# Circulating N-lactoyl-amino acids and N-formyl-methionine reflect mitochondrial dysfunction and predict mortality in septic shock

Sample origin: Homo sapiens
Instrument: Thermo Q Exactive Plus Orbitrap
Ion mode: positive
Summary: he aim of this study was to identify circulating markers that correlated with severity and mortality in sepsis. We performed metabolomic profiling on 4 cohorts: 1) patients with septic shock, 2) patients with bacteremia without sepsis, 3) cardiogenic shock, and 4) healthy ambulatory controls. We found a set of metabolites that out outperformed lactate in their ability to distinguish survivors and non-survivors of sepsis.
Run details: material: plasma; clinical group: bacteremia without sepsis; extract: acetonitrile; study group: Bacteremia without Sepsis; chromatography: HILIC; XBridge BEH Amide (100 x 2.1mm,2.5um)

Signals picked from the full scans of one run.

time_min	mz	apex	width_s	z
1.40	86.060	8.1e5	5	-
1.40	113.071	6.4e5	7	-
1.40	111.055	3.4e5	5	-
1.40	97.040	2.8e5	5	-
1.40	101.035	2.6e5	5	-
1.40	87.055	2.4e5	5	-
1.40	125.071	2.1e5	6	-
1.40	143.107	2.0e5	6	-
1.40	114.066	1.8e5	5	-
1.40	255.232	1.5e5	6	-
1.40	126.055	8.6e4	6	-
1.43	72.081	5.6e5	5	-
1.43	199.169	4.7e5	4	-
1.43	86.096	1.8e5	13	-
1.45	279.232	7.2e5	5	-
1.45	265.049	6.6e5	4	-
1.45	93.070	6.2e5	7	-
1.45	166.086	4.9e5	6	-
1.45	149.060	4.1e5	7	-
1.45	146.060	4.0e5	8	-
1.45	283.108	4.0e5	5	-
1.45	115.075	3.7e5	7	-
1.45	299.258	2.7e5	6	-
1.45	284.116	2.6e5	5	-
1.45	228.196	2.3e5	5	-
1.45	211.097	2.2e5	4	-
1.45	145.122	2.1e5	7	-
1.45	224.186	1.9e5	5	-
1.45	141.091	1.9e5	6	-
1.45	271.227	1.6e5	7	-
1.45	129.091	1.6e5	6	-
1.45	253.216	1.2e5	5	-
1.45	217.107	9.5e4	6	-
1.46	581.239	8.3e5	6	1
1.46	207.159	7.2e5	5	-
1.46	142.123	6.3e5	5	-
1.46	130.086	4.1e5	6	-
1.46	191.164	3.8e5	5	-
1.46	260.168	3.2e5	5	-
1.46	118.065	3.2e5	6	-
1.46	285.124	2.9e5	7	-
1.46	155.107	2.7e5	7	-
1.46	577.482	2.5e5	5	-
1.46	575.467	2.4e5	5	-
1.46	128.107	2.0e5	6	-
1.46	204.102	2.0e5	5	-
1.46	592.494	1.9e5	5	-
1.46	169.097	1.4e5	7	-
1.46	199.144	1.2e5	6	-
1.46	209.154	1.2e5	6	-
1.46	140.107	1.1e5	5	-
1.48	273.054	7.3e5	5	-
1.48	279.065	5.7e5	7	-
1.48	790.575	5.6e5	6	-
1.48	325.249	5.6e5	6	-
1.48	182.081	5.2e5	12	-
1.48	830.568	5.0e5	6	-
1.48	90.064	4.3e5	5	-
1.48	840.622	3.8e5	7	-
1.48	98.984	2.4e5	5	-
1.48	131.107	2.1e5	6	-
1.48	330.264	1.8e5	5	-
1.50	89.952	7.2e5	5	-
1.50	822.635	7.1e5	7	1
1.50	363.217	5.6e5	5	-
1.50	89.615	4.8e5	5	-
1.50	156.138	4.3e5	7	-
1.50	820.584	4.0e5	5	-
1.50	848.653	3.2e5	7	-
1.50	251.185	2.8e5	7	-
1.50	88.288	2.6e5	6	-
1.50	750.544	2.5e5	7	-
1.50	84.618	2.5e5	5	-
1.50	155.143	2.1e5	5	-
1.50	152.063	2.0e5	6	-
1.50	822.599	1.9e5	5	-
1.50	92.955	1.7e5	6	-
1.50	846.638	1.5e5	5	-
1.52	754.540	6.6e5	6	1
1.52	135.117	6.4e5	6	-
1.52	792.553	4.7e5	7	1
1.52	86.096	3.6e5	13	-
1.52	195.639	3.2e5	6	-
1.52	748.527	2.7e5	5	-
1.52	153.068	2.6e5	5	-
1.52	752.558	2.2e5	7	-
1.52	724.527	2.1e5	8	-
1.52	140.011	1.6e5	9	-
1.52	85.509	1.4e5	6	-
1.52	301.118	9.9e4	5	-
1.54	764.523	8.3e5	6	1
1.54	125.000	7.5e5	5	-
1.54	84.060	5.4e5	6	-
1.54	766.538	4.1e5	7	1
1.54	184.068	3.7e5	10	-
1.54	90.289	2.5e5	8	-
1.54	850.668	1.9e5	10	-
1.54	87.621	1.5e5	6	-
1.54	85.841	1.3e5	6	-
1.54	795.573	1.3e5	9	-
